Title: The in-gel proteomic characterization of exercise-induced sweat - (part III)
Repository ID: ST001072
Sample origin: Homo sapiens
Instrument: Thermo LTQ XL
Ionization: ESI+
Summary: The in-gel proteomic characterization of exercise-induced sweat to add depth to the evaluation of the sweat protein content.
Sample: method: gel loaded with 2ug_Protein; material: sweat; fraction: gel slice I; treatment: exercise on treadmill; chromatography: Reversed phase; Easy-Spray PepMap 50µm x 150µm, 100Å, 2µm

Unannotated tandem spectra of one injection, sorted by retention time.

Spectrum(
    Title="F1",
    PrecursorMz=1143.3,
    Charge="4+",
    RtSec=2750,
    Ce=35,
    moz=[932.7, 959.4, 998.9, 1045.6, 1075.9, 1085.3, 1111.0, 1124.5, 1127.1, 1201.5, 1202.3, 1207.5, 1251.1, 1259.2, 1429.6, 1437.1, 1437.9, 1438.7],
    abundance=[55, 52, 39, 42, 55, 38, 37, 55, 77, 100, 38, 40, 43, 37, 38, 75, 85, 62]
)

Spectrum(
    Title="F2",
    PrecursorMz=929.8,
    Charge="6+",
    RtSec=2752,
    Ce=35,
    moz=[758.5, 858.6, 882.3, 896.4, 903.4, 907.0, 911.2, 960.8, 968.4, 999.0, 1133.5, 1138.7, 1144.5, 1182.0, 1183.5, 1200.9, 1205.4, 1296.9],
    abundance=[100, 35, 45, 40, 51, 66, 39, 73, 38, 63, 64, 47, 66, 31, 30, 76, 99, 31]
)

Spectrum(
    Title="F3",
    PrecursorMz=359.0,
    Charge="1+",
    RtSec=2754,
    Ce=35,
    moz=[212.0, 264.9, 268.1, 269.1, 270.1, 271.1, 287.0, 288.0, 313.0, 315.2, 317.2, 322.9, 327.1, 330.2, 340.4, 341.1, 342.3, 359.1],
    abundance=[4, 3, 9, 22, 24, 12, 6, 5, 3, 5, 3, 3, 8, 3, 13, 100, 7, 3]
)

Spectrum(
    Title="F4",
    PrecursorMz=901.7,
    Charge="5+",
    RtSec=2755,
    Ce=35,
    moz=[846.9, 858.7, 875.2, 878.3, 882.2, 883.2, 961.5, 968.5, 1000.8, 1062.1, 1072.3, 1076.2, 1077.3, 1090.3, 1110.4, 1111.1, 1138.4, 1144.8],
    abundance=[18, 43, 35, 24, 53, 16, 36, 25, 29, 39, 23, 20, 26, 100, 36, 20, 39, 21]
)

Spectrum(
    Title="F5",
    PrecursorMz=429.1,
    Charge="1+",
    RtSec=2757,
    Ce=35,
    moz=[318.9, 341.1, 357.5, 358.8, 410.9],
    abundance=[6, 100, 3, 9, 10]
)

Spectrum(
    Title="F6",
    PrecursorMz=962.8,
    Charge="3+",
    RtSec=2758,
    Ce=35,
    moz=[432.4, 636.6, 679.9, 756.0, 790.9, 799.7, 808.5, 809.1, 945.5, 951.4, 1057.4, 1219.4, 1228.5, 1271.7, 1272.8, 1277.8, 1358.8, 1359.8],
    abundance=[29, 52, 33, 30, 32, 40, 37, 44, 27, 28, 25, 26, 100, 89, 47, 23, 36, 25]
)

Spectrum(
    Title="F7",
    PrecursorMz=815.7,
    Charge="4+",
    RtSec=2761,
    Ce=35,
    moz=[633.5, 698.1, 712.1, 754.7, 761.5, 765.9, 783.1, 792.2, 839.5, 848.7, 860.1, 877.2, 893.3, 916.8, 919.5, 940.5, 978.2, 1020.9],
    abundance=[8, 20, 35, 24, 13, 11, 40, 82, 23, 41, 12, 100, 11, 15, 10, 20, 13, 34]
)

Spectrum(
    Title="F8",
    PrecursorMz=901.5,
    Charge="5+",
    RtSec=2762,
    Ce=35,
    moz=[858.4, 870.4, 875.4, 878.1, 882.2, 883.3, 886.9, 961.7, 968.5, 972.9, 1001.2, 1062.2, 1086.7, 1090.5, 1110.8, 1138.4, 1144.3, 1296.9],
    abundance=[27, 25, 16, 17, 32, 16, 14, 25, 15, 15, 17, 35, 17, 100, 14, 28, 19, 14]
)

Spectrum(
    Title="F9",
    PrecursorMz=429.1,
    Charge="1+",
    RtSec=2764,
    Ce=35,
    moz=[318.9, 341.1, 358.0, 358.8, 410.1, 411.1],
    abundance=[5, 100, 4, 7, 2, 7]
)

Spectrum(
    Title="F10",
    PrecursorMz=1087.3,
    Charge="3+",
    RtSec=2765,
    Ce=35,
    moz=[741.6, 742.7, 792.2, 854.6, 877.2, 1024.7, 1240.4, 1289.7, 1339.1, 1374.6, 1410.2, 1422.8, 1467.1, 1508.0, 1509.1, 1582.9, 1678.1, 1679.0],
    abundance=[100, 25, 26, 33, 19, 19, 21, 28, 27, 36, 44, 32, 18, 29, 19, 22, 53, 34]
)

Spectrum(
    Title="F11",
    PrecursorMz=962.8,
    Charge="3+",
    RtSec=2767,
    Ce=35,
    moz=[432.4, 618.3, 636.5, 774.5, 790.6, 808.5, 809.2, 945.0, 1048.2, 1141.0, 1150.5, 1205.3, 1219.5, 1228.4, 1271.8, 1277.6, 1278.3, 1358.9],
    abundance=[35, 30, 41, 31, 48, 48, 26, 37, 29, 41, 26, 44, 44, 100, 91, 42, 45, 44]
)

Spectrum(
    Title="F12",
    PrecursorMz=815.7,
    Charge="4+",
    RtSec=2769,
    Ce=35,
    moz=[633.4, 698.0, 712.2, 754.3, 755.3, 761.5, 783.0, 792.2, 839.7, 848.6, 860.0, 877.2, 893.1, 916.8, 919.7, 940.5, 978.0, 1020.9],
    abundance=[8, 17, 35, 16, 11, 14, 30, 71, 20, 28, 14, 100, 13, 19, 16, 18, 11, 32]
)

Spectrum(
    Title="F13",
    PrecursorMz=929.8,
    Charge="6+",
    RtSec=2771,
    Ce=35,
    moz=[758.6, 854.0, 858.5, 896.6, 903.5, 907.2, 910.9, 915.4, 960.7, 998.8, 1037.5, 1111.0, 1133.6, 1138.3, 1144.6, 1196.5, 1200.8, 1205.4],
    abundance=[74, 37, 58, 32, 35, 98, 34, 35, 42, 40, 30, 30, 70, 64, 49, 29, 46, 100]
)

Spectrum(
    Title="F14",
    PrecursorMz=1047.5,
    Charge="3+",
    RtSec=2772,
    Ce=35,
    moz=[867.2, 961.1, 961.7, 963.0, 1090.4, 1091.3, 1165.9, 1209.0, 1212.9, 1220.6, 1277.4, 1279.9, 1295.9, 1341.1, 1408.6, 1409.5, 1484.2, 1733.2],
    abundance=[58, 20, 74, 22, 30, 23, 25, 100, 26, 22, 32, 25, 22, 35, 35, 27, 51, 20]
)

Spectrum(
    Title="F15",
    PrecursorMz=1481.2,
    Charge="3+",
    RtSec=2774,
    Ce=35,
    moz=[656.7, 778.5, 915.6, 1179.3, 1189.5, 1207.6, 1335.7, 1416.9, 1441.8, 1450.5, 1459.4, 1463.6, 1510.2, 1639.0, 1674.3, 1740.8, 1747.8, 1784.8],
    abundance=[47, 43, 36, 57, 22, 34, 33, 26, 24, 74, 56, 40, 29, 35, 71, 26, 100, 98]
)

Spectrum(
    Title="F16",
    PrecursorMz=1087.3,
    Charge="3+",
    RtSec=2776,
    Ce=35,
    moz=[712.1, 741.6, 742.6, 792.0, 854.6, 877.2, 934.7, 1024.7, 1042.7, 1069.9, 1272.2, 1289.7, 1374.7, 1410.8, 1508.6, 1678.1, 1679.0, 1838.1],
    abundance=[19, 100, 21, 28, 28, 18, 17, 36, 72, 24, 18, 33, 31, 22, 17, 38, 25, 16]
)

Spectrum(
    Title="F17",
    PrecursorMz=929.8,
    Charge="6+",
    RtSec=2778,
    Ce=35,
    moz=[758.6, 858.5, 882.3, 903.8, 907.1, 910.8, 960.8, 968.6, 1037.5, 1133.7, 1138.4, 1144.4, 1161.9, 1182.3, 1183.6, 1200.9, 1205.5, 1220.4],
    abundance=[85, 45, 33, 41, 75, 29, 83, 36, 45, 47, 38, 66, 54, 33, 44, 71, 100, 30]
)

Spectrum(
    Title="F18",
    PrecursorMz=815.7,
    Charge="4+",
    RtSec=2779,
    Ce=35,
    moz=[633.7, 697.9, 712.1, 717.8, 754.7, 761.5, 783.0, 792.2, 797.3, 839.6, 848.6, 859.8, 877.1, 893.1, 916.9, 919.5, 940.6, 1020.9],
    abundance=[15, 18, 28, 12, 18, 21, 30, 74, 14, 12, 24, 10, 100, 17, 16, 12, 25, 37]
)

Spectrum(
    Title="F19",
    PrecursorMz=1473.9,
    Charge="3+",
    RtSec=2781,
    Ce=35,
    moz=[658.6, 1255.7, 1328.1, 1330.7, 1344.3, 1355.4, 1413.8, 1414.5, 1416.0, 1430.6, 1452.5, 1456.8, 1586.4, 1601.6, 1616.8, 1619.4, 1652.4, 1763.0],
    abundance=[23, 20, 27, 34, 18, 34, 57, 19, 29, 19, 100, 44, 19, 25, 27, 47, 18, 33]
)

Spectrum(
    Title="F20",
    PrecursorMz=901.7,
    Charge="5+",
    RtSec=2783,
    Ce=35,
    moz=[842.7, 858.5, 875.3, 877.8, 882.5, 883.3, 886.0, 961.7, 996.6, 1001.2, 1029.7, 1057.7, 1062.1, 1089.8, 1090.5, 1110.8, 1138.5, 1144.4],
    abundance=[8, 18, 14, 11, 22, 13, 10, 21, 8, 11, 11, 17, 32, 10, 100, 11, 13, 10]
)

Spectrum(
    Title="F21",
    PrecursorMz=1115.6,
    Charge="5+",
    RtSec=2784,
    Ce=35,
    moz=[943.2, 964.4, 1039.8, 1053.9, 1056.6, 1081.9, 1098.9, 1099.9, 1103.4, 1177.5, 1200.3, 1201.9, 1224.6, 1229.0, 1257.5, 1334.4, 1343.6, 1445.6],
    abundance=[21, 46, 22, 20, 21, 22, 50, 87, 100, 22, 32, 22, 26, 62, 29, 23, 23, 21]
)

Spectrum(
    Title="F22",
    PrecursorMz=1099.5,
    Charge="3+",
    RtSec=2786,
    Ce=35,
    moz=[832.6, 889.6, 932.7, 989.6, 1014.6, 1052.8, 1067.0, 1082.4, 1123.6, 1277.7, 1390.3, 1391.0, 1446.9, 1447.6, 1497.8, 1553.0, 1553.8, 1562.2],
    abundance=[35, 47, 32, 20, 20, 23, 23, 22, 41, 20, 38, 100, 87, 49, 22, 50, 32, 43]
)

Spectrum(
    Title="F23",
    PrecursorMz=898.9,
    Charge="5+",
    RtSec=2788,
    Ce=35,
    moz=[777.5, 798.8, 799.6, 855.1, 870.6, 874.1, 878.6, 880.3, 881.2, 882.2, 886.4, 972.1, 991.1, 1029.9, 1058.2, 1086.3, 1087.1, 1139.6],
    abundance=[39, 34, 100, 28, 66, 27, 57, 81, 54, 34, 39, 32, 34, 27, 47, 85, 34, 60]
)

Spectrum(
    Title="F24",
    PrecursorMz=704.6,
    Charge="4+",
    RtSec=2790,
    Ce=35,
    moz=[526.5, 535.4, 585.0, 619.2, 641.4, 668.0, 677.0, 677.7, 684.8, 686.1, 687.1, 732.5, 768.1, 824.6, 857.7, 874.4, 890.7, 960.4],
    abundance=[33, 25, 22, 18, 26, 25, 27, 19, 19, 25, 35, 79, 78, 55, 17, 100, 26, 27]
)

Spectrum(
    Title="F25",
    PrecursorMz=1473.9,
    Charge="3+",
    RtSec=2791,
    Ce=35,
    moz=[692.8, 848.5, 851.1, 867.2, 1202.3, 1220.3, 1321.0, 1322.4, 1342.7, 1401.4, 1436.3, 1442.9, 1445.2, 1492.1, 1601.3, 1632.1, 1840.5, 1959.6],
    abundance=[29, 43, 33, 45, 40, 57, 100, 32, 80, 47, 30, 68, 49, 57, 73, 70, 42, 72]
)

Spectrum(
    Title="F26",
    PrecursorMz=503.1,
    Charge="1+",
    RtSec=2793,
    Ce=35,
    moz=[221.2, 265.1, 281.1, 298.4, 341.1, 389.1, 408.7, 409.4, 415.1, 443.1, 457.2, 459.2, 462.0, 467.2, 483.1, 484.5, 485.2, 502.7],
    abundance=[10, 3, 100, 7, 14, 4, 3, 4, 31, 3, 3, 2, 3, 2, 4, 14, 15, 3]
)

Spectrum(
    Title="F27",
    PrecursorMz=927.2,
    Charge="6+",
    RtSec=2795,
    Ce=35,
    moz=[758.5, 780.0, 854.2, 858.6, 882.3, 900.4, 904.0, 957.7, 968.4, 972.9, 1110.7, 1138.3, 1144.4, 1158.0, 1181.8, 1182.4, 1201.2, 1296.8],
    abundance=[43, 50, 39, 56, 37, 47, 97, 53, 46, 53, 51, 43, 62, 39, 39, 47, 100, 38]
)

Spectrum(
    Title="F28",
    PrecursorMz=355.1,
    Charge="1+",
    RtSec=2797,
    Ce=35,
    moz=[267.0, 269.0, 285.0, 337.2, 339.1],
    abundance=[100, 3, 19, 4, 4]
)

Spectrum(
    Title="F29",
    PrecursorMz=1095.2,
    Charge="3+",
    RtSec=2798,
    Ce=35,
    moz=[786.3, 871.7, 889.7, 891.7, 993.5, 1016.0, 1033.8, 1076.5, 1077.4, 1078.5, 1081.2, 1197.6, 1226.3, 1266.8, 1275.8, 1383.6, 1439.8, 1470.7],
    abundance=[22, 20, 41, 24, 27, 19, 29, 85, 29, 23, 23, 28, 20, 19, 22, 23, 100, 20]
)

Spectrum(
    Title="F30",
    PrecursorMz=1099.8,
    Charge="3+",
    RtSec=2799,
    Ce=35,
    moz=[867.8, 889.5, 933.2, 1014.7, 1034.7, 1035.7, 1037.9, 1058.2, 1064.1, 1080.4, 1205.0, 1390.5, 1391.4, 1439.3, 1447.0, 1541.0, 1553.1, 1562.3],
    abundance=[23, 41, 36, 22, 23, 19, 26, 20, 27, 32, 26, 31, 23, 22, 100, 19, 35, 60]
)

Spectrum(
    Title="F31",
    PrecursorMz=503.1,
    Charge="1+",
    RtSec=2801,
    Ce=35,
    moz=[221.1, 265.2, 281.1, 298.5, 341.2, 389.0, 415.0, 443.1, 444.0, 457.3, 462.1, 467.1, 482.8, 484.3, 485.2],
    abundance=[10, 5, 100, 11, 15, 5, 30, 3, 6, 4, 2, 4, 4, 7, 18]
)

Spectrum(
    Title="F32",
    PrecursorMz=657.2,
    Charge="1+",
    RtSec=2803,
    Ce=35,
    moz=[186.1, 204.1, 274.0, 292.1, 365.6, 366.3, 495.3, 598.0, 616.0, 621.1, 637.4, 638.5, 639.3],
    abundance=[2, 41, 12, 12, 10, 100, 2, 3, 3, 5, 3, 4, 13]
)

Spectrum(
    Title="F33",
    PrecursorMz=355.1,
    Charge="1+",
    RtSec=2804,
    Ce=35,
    moz=[267.0, 269.0, 285.0, 337.1, 339.2],
    abundance=[100, 2, 17, 3, 5]
)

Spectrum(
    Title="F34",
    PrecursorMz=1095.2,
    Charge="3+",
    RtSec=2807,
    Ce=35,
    moz=[860.5, 925.4, 975.3, 1027.6, 1033.6, 1052.0, 1058.3, 1065.9, 1076.5, 1077.6, 1154.9, 1246.4, 1334.7, 1383.4, 1384.0, 1420.4, 1439.9, 1554.7],
    abundance=[20, 24, 17, 20, 27, 18, 18, 20, 100, 65, 25, 22, 17, 29, 19, 17, 41, 31]
)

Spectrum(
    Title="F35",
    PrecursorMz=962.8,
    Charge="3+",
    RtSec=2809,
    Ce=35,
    moz=[636.5, 679.9, 765.0, 799.9, 808.5, 809.5, 942.7, 944.9, 945.8, 951.2, 1057.4, 1219.8, 1228.6, 1271.8, 1272.8, 1277.9, 1358.7, 1616.0],
    abundance=[31, 24, 31, 44, 43, 45, 24, 30, 24, 39, 22, 38, 100, 86, 53, 38, 64, 26]
)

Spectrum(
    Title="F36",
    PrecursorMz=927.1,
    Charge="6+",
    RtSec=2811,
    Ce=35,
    moz=[758.6, 762.3, 780.3, 854.1, 858.6, 882.2, 900.3, 903.8, 957.6, 968.5, 972.9, 1110.8, 1138.8, 1144.4, 1158.0, 1196.9, 1201.4, 1296.9],
    abundance=[38, 28, 43, 38, 52, 31, 44, 74, 34, 54, 41, 42, 29, 42, 48, 46, 100, 30]
)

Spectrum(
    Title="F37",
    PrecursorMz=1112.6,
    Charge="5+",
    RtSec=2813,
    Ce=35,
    moz=[959.0, 1045.8, 1053.3, 1171.7, 1196.4, 1197.1, 1201.6, 1202.5, 1225.1, 1225.8, 1251.3, 1253.0, 1253.7, 1281.8, 1332.6, 1343.6, 1437.8, 1438.6],
    abundance=[72, 36, 78, 56, 74, 23, 60, 34, 100, 25, 39, 29, 45, 53, 24, 44, 28, 39]
)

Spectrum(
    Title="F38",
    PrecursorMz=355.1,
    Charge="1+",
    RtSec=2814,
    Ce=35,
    moz=[267.0, 284.9, 336.9, 339.0],
    abundance=[100, 17, 5, 5]
)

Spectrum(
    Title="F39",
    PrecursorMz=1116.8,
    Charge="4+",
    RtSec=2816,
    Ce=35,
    moz=[959.1, 965.1, 1056.4, 1096.4, 1100.0, 1100.9, 1103.6, 1171.8, 1175.5, 1200.5, 1201.5, 1213.3, 1225.2, 1229.3, 1258.2, 1285.9, 1343.8, 1344.9],
    abundance=[12, 9, 19, 12, 29, 11, 100, 9, 21, 18, 9, 14, 11, 38, 14, 17, 23, 12]
)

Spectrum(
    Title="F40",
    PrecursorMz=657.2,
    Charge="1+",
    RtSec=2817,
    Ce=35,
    moz=[204.0, 274.1, 292.0, 366.2, 521.0, 529.1, 543.2, 563.0, 597.7, 611.2, 613.3, 619.8, 635.8, 636.9, 638.1, 639.1, 640.3, 648.1],
    abundance=[29, 25, 15, 100, 5, 4, 7, 4, 8, 4, 5, 7, 6, 6, 6, 38, 6, 7]
)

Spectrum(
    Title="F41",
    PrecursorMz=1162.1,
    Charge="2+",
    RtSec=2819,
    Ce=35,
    moz=[562.3, 711.5, 824.5, 881.7, 931.3, 1016.5, 1111.6, 1129.6, 1130.6, 1194.8, 1195.8, 1307.8, 1436.9, 1549.9, 1612.9, 1762.0, 1763.1, 1861.1],
    abundance=[9, 9, 8, 20, 12, 8, 6, 26, 6, 58, 13, 19, 10, 5, 6, 100, 32, 5]
)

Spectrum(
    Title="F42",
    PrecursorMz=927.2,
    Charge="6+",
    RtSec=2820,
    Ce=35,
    moz=[758.5, 854.2, 858.5, 882.2, 900.3, 903.8, 904.5, 957.6, 968.9, 972.9, 996.7, 1008.6, 1130.0, 1138.5, 1144.5, 1157.8, 1179.6, 1201.3],
    abundance=[31, 26, 41, 31, 37, 51, 29, 30, 30, 32, 23, 30, 44, 41, 45, 38, 36, 100]
)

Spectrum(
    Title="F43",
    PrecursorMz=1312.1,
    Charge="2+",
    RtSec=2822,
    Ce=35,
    moz=[889.6, 1052.7, 1123.7, 1154.8, 1172.6, 1190.6, 1205.4, 1270.8, 1353.7, 1433.9, 1482.7, 1500.7, 1546.9, 1553.8, 1571.8, 1716.8, 1734.8, 1781.1],
    abundance=[93, 78, 81, 35, 21, 35, 37, 100, 28, 76, 15, 41, 40, 18, 37, 20, 66, 20]
)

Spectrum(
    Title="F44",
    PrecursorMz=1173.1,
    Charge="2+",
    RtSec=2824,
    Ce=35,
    moz=[724.5, 796.5, 797.5, 892.6, 1038.6, 1039.7, 1056.7, 1065.1, 1065.8, 1151.1, 1151.7, 1155.2, 1156.0, 1307.7, 1308.9, 1549.9, 1550.9, 1724.0],
    abundance=[13, 100, 22, 12, 21, 11, 11, 38, 45, 20, 28, 12, 11, 27, 11, 72, 47, 11]
)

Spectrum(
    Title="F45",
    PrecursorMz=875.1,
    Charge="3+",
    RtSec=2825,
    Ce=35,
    moz=[405.3, 518.4, 786.4, 797.9, 804.1, 832.7, 856.9, 863.5, 1052.9, 1053.6, 1054.2, 1110.2, 1160.7, 1190.5, 1205.2, 1216.0, 1225.6, 1353.5],
    abundance=[33, 14, 10, 33, 11, 8, 10, 8, 14, 46, 13, 100, 8, 8, 11, 8, 8, 8]
)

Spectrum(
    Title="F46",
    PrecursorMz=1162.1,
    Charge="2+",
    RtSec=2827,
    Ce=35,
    moz=[562.3, 711.5, 824.5, 881.7, 931.3, 1016.5, 1129.6, 1130.6, 1194.8, 1195.8, 1307.8, 1309.0, 1436.9, 1549.9, 1612.8, 1762.1, 1763.1, 1861.1],
    abundance=[10, 10, 6, 21, 16, 10, 25, 5, 62, 15, 19, 6, 12, 5, 7, 100, 49, 7]
)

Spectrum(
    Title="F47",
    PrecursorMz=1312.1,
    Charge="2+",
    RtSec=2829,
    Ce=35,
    moz=[889.6, 1052.7, 1123.7, 1154.8, 1190.5, 1205.4, 1270.8, 1294.5, 1335.6, 1353.7, 1433.8, 1435.0, 1500.7, 1547.0, 1553.7, 1571.9, 1734.7, 1781.0],
    abundance=[82, 82, 95, 42, 34, 34, 100, 18, 24, 31, 76, 21, 28, 34, 18, 36, 57, 23]
)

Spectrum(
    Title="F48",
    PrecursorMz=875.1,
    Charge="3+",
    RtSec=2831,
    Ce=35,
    moz=[405.3, 631.6, 745.6, 786.4, 798.0, 832.6, 857.2, 863.0, 1053.6, 1110.0, 1110.7, 1126.3, 1145.8, 1154.8, 1196.2, 1216.3, 1225.2, 1353.6],
    abundance=[44, 25, 16, 23, 61, 17, 35, 17, 85, 100, 33, 15, 20, 13, 22, 22, 24, 14]
)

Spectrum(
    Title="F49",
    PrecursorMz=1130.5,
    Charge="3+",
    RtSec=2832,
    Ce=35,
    moz=[620.5, 1043.6, 1049.0, 1049.7, 1061.0, 1070.5, 1116.6, 1160.9, 1217.5, 1299.7, 1300.5, 1337.8, 1346.4, 1401.6, 1411.0, 1452.5, 1461.5, 1517.6],
    abundance=[25, 23, 24, 26, 21, 20, 21, 20, 32, 31, 24, 31, 33, 19, 25, 27, 100, 31]
)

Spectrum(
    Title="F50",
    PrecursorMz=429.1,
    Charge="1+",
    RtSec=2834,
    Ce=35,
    moz=[319.0, 341.1, 358.1, 358.8, 410.3, 411.1],
    abundance=[6, 100, 5, 9, 3, 5]
)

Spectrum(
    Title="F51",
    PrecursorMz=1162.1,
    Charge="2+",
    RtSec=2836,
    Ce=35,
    moz=[544.3, 562.2, 711.5, 824.6, 881.8, 931.2, 1016.6, 1129.6, 1130.8, 1194.8, 1195.8, 1307.9, 1309.0, 1436.8, 1437.8, 1762.1, 1763.1, 1861.1],
    abundance=[7, 11, 8, 7, 20, 7, 11, 27, 8, 60, 18, 20, 7, 13, 6, 100, 49, 7]
)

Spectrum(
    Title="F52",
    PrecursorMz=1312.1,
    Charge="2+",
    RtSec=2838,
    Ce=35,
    moz=[832.6, 889.6, 1052.7, 1053.6, 1123.8, 1154.6, 1190.4, 1191.0, 1205.3, 1270.7, 1271.7, 1353.6, 1433.9, 1482.8, 1500.7, 1546.9, 1571.7, 1734.8],
    abundance=[22, 83, 69, 19, 87, 30, 27, 19, 36, 100, 35, 26, 61, 27, 33, 45, 40, 52]
)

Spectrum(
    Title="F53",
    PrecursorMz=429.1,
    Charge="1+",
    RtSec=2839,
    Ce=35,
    moz=[209.0, 319.0, 341.1, 358.6, 410.5, 411.1],
    abundance=[2, 6, 100, 12, 3, 6]
)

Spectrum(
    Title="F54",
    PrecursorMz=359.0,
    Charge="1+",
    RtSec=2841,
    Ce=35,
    moz=[265.1, 267.9, 269.1, 270.1, 271.0, 287.1, 287.9, 313.1, 315.0, 316.9, 317.9, 322.4, 326.9, 339.3, 341.1, 342.2, 343.2, 358.9],
    abundance=[4, 8, 18, 24, 7, 7, 7, 4, 4, 3, 9, 3, 7, 4, 100, 5, 3, 9]
)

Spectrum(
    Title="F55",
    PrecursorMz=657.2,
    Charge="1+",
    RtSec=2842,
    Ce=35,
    moz=[204.1, 274.1, 292.0, 366.2, 454.0, 494.0, 495.1, 543.1, 585.0, 597.3, 598.1, 611.2, 612.3, 621.1, 629.8, 638.5, 639.3, 640.3],
    abundance=[27, 26, 18, 100, 7, 6, 8, 8, 6, 8, 8, 7, 7, 9, 6, 16, 40, 10]
)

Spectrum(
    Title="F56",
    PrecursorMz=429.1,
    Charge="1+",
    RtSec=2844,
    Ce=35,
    moz=[318.9, 341.0, 358.1, 358.8, 410.3, 411.2],
    abundance=[5, 100, 4, 10, 2, 9]
)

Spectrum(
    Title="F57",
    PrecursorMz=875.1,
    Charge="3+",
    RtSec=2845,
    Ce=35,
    moz=[405.4, 786.3, 798.0, 803.8, 856.7, 857.5, 863.3, 926.2, 1052.8, 1053.8, 1110.1, 1117.4, 1146.2, 1160.7, 1205.4, 1225.4, 1353.7, 1571.5],
    abundance=[33, 23, 35, 17, 16, 38, 12, 15, 20, 61, 100, 16, 14, 13, 15, 13, 20, 12]
)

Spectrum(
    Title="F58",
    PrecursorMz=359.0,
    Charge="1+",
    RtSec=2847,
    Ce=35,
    moz=[265.1, 268.0, 269.1, 270.1, 271.1, 286.9, 287.9, 299.2, 312.2, 313.3, 315.1, 317.9, 326.9, 331.2, 339.3, 341.1, 342.5, 359.2],
    abundance=[4, 3, 15, 22, 10, 5, 5, 3, 3, 3, 3, 3, 6, 4, 3, 100, 7, 2]
)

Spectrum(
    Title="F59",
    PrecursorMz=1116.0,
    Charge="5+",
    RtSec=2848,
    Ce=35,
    moz=[932.7, 964.3, 1053.5, 1056.4, 1095.0, 1096.4, 1099.1, 1100.0, 1103.2, 1103.8, 1175.4, 1184.1, 1200.3, 1224.8, 1228.4, 1229.2, 1269.9, 1286.0],
    abundance=[26, 30, 29, 41, 38, 36, 54, 77, 100, 56, 33, 25, 33, 30, 41, 39, 27, 37]
)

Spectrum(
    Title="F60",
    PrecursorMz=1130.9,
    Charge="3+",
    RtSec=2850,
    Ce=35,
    moz=[620.4, 1036.6, 1054.6, 1061.1, 1070.6, 1093.5, 1273.0, 1282.1, 1300.0, 1337.8, 1345.9, 1346.8, 1401.6, 1410.5, 1411.4, 1460.9, 1461.6, 1498.9],
    abundance=[46, 28, 52, 28, 29, 57, 41, 35, 33, 34, 55, 51, 35, 42, 29, 100, 60, 34]
)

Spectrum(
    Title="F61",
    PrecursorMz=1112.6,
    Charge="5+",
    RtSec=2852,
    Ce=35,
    moz=[932.5, 951.4, 953.1, 959.1, 1045.7, 1053.5, 1171.8, 1196.2, 1197.0, 1201.7, 1225.3, 1253.5, 1282.1, 1297.0, 1343.8, 1429.5, 1437.8, 1438.7],
    abundance=[20, 18, 22, 46, 22, 47, 36, 32, 27, 51, 100, 38, 49, 20, 31, 16, 26, 24]
)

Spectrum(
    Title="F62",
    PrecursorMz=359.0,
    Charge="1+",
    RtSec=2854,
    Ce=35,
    moz=[265.0, 268.1, 269.3, 270.1, 271.1, 287.0, 288.0, 313.1, 315.2, 317.8, 327.1, 331.2, 338.9, 340.5, 341.1, 342.1, 343.0, 358.9],
    abundance=[4, 7, 23, 25, 11, 5, 4, 5, 3, 6, 11, 5, 4, 27, 100, 4, 4, 5]
)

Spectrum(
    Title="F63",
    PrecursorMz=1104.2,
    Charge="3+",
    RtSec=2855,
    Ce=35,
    moz=[463.3, 562.4, 950.6, 1091.9, 1148.3, 1212.8, 1375.6, 1425.2, 1474.7],
    abundance=[2, 4, 3, 6, 5, 3, 100, 11, 4]
)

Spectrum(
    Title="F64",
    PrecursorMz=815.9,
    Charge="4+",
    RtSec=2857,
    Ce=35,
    moz=[584.9, 698.1, 712.4, 754.6, 761.5, 766.1, 779.4, 781.3, 783.1, 792.0, 792.7, 797.3, 798.0, 877.3, 916.7, 919.6, 978.2, 1020.6],
    abundance=[9, 17, 28, 29, 16, 14, 11, 9, 24, 40, 10, 12, 17, 100, 15, 13, 10, 14]
)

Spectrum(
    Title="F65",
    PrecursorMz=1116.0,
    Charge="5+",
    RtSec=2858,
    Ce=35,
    moz=[964.4, 965.1, 1056.5, 1094.7, 1098.8, 1099.6, 1100.4, 1103.4, 1104.2, 1175.3, 1184.2, 1209.3, 1213.0, 1228.8, 1257.2, 1285.7, 1343.7, 1446.5],
    abundance=[18, 12, 17, 15, 15, 37, 27, 100, 19, 22, 13, 16, 15, 36, 18, 13, 29, 13]
)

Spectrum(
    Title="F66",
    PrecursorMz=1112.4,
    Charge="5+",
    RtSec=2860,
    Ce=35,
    moz=[932.7, 951.5, 953.5, 959.1, 1045.8, 1053.3, 1171.7, 1196.3, 1201.7, 1202.6, 1224.5, 1225.2, 1253.4, 1282.0, 1334.6, 1344.1, 1437.3, 1438.1],
    abundance=[30, 30, 23, 59, 22, 54, 49, 54, 52, 29, 34, 100, 50, 44, 33, 39, 25, 49]
)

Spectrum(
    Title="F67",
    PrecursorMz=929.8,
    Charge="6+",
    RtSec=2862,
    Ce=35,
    moz=[758.4, 854.1, 858.7, 882.2, 903.4, 907.0, 911.1, 913.8, 961.0, 998.8, 1037.4, 1133.4, 1138.3, 1161.8, 1181.9, 1183.8, 1200.8, 1205.5],
    abundance=[77, 30, 28, 32, 81, 65, 34, 31, 60, 42, 41, 100, 60, 36, 30, 28, 73, 55]
)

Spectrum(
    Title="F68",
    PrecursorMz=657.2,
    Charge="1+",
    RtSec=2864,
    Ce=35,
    moz=[204.1, 274.2, 292.2, 366.2, 495.1, 521.1, 543.1, 563.2, 594.1, 597.1, 598.1, 611.1, 620.4, 621.3, 626.1, 638.5, 639.3, 640.3],
    abundance=[43, 32, 15, 100, 7, 7, 9, 5, 7, 5, 6, 14, 7, 9, 5, 32, 32, 8]
)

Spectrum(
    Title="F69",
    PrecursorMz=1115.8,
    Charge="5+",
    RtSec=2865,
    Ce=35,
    moz=[959.5, 964.3, 1043.4, 1075.7, 1090.0, 1099.6, 1100.5, 1103.3, 1131.1, 1159.7, 1171.2, 1200.4, 1213.3, 1229.4, 1270.1, 1335.0, 1343.7, 1445.8],
    abundance=[24, 37, 23, 36, 27, 97, 57, 100, 22, 27, 26, 72, 22, 75, 24, 25, 28, 24]
)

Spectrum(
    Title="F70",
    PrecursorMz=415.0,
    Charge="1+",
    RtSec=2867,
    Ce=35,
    moz=[321.0, 327.0, 344.6, 371.0, 396.3, 397.1, 398.5, 399.2],
    abundance=[2, 100, 15, 2, 6, 11, 2, 3]
)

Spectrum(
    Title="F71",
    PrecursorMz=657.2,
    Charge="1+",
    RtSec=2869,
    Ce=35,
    moz=[203.5, 204.1, 274.1, 291.5, 292.2, 366.2, 495.2, 543.1, 597.8, 603.1, 611.0, 619.6, 620.9, 628.6, 637.1, 638.2, 639.2, 640.3],
    abundance=[5, 36, 42, 7, 14, 100, 7, 10, 11, 5, 6, 5, 8, 9, 5, 16, 42, 8]
)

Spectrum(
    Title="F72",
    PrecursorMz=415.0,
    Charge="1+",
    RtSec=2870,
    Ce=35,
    moz=[301.0, 327.0, 344.7, 378.9, 396.2, 397.0, 399.0],
    abundance=[3, 100, 11, 3, 7, 15, 5]
)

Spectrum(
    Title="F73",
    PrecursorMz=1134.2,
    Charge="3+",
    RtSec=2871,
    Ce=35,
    moz=[966.5, 1060.1, 1075.2, 1079.7, 1080.6, 1082.6, 1088.3, 1092.7, 1095.9, 1113.9, 1116.5, 1117.3, 1163.7, 1432.9, 1441.2, 1441.8, 1498.2, 1613.3],
    abundance=[26, 41, 32, 32, 46, 33, 75, 100, 78, 28, 58, 28, 34, 27, 28, 37, 26, 32]
)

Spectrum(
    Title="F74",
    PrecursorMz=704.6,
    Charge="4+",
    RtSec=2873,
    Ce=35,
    moz=[449.2, 526.5, 535.4, 585.1, 641.4, 644.9, 668.0, 676.1, 677.1, 686.5, 687.2, 732.7, 768.2, 824.6, 825.3, 874.4, 890.6, 960.2],
    abundance=[19, 21, 25, 31, 43, 18, 38, 22, 41, 32, 21, 40, 100, 40, 29, 93, 47, 42]
)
